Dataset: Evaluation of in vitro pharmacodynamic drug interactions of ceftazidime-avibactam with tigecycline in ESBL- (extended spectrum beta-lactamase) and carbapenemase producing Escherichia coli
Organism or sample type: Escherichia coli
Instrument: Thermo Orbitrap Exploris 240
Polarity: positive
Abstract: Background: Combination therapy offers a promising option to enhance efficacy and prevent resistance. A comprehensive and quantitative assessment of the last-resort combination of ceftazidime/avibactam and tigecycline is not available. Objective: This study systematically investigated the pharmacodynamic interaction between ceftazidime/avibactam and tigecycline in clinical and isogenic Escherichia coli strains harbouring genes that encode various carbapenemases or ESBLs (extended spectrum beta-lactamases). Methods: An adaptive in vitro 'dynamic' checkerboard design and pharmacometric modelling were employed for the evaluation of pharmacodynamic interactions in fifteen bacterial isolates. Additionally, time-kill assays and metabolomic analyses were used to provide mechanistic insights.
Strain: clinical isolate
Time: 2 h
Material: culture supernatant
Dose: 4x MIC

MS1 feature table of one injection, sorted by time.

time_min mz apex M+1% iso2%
3.54 302.2073 2.0e6 20 -
3.54 437.3694 1.6e6 23 -
3.54 557.4016 1.2e6 29 -
3.54 364.1863 9.7e5 - -
3.54 105.1039 6.6e5 - -
3.54 231.2207 5.9e5 - -
3.56 171.1491 3.9e6 - -
3.56 229.1486 9.0e5 - -
3.57 121.0647 1.6e6 - -
3.57 245.1282 1.1e6 - -
3.57 317.2200 1.1e6 - -
3.57 316.2365 6.4e5 - -
3.57 542.3908 6.2e5 - -
3.57 186.1681 6.1e5 - -
3.59 399.2600 4.0e6 26 -
3.59 651.4067 2.4e6 41 -
3.59 247.1438 2.3e6 - -
3.59 104.1094 1.3e6 - -
3.59 281.0986 1.1e6 - -
3.60 532.3700 1.2e6 37 -
3.60 229.0974 9.4e5 - -
3.62 219.1490 1.5e6 - -
3.62 497.2426 1.1e6 32 -
3.62 629.4223 1.0e6 49 -
3.62 551.3380 1.0e6 - -
3.62 133.1051 8.3e5 - -
3.62 228.4187 8.1e5 - -
3.62 579.3580 6.3e5 - -
3.62 552.3504 6.3e5 - -
3.63 72.0794 3.9e6 - -
3.63 233.1742 3.9e6 - -
3.63 482.2970 1.2e6 - -
3.65 564.3388 2.2e6 33 -
3.65 338.2046 1.6e6 - -
3.65 231.1821 1.5e6 - -
3.65 570.3028 8.3e5 - -
3.65 671.3752 7.3e5 - -
3.65 231.1931 7.2e5 - -
3.67 130.0973 7.0e6 - -
3.67 337.1948 4.4e6 10 -
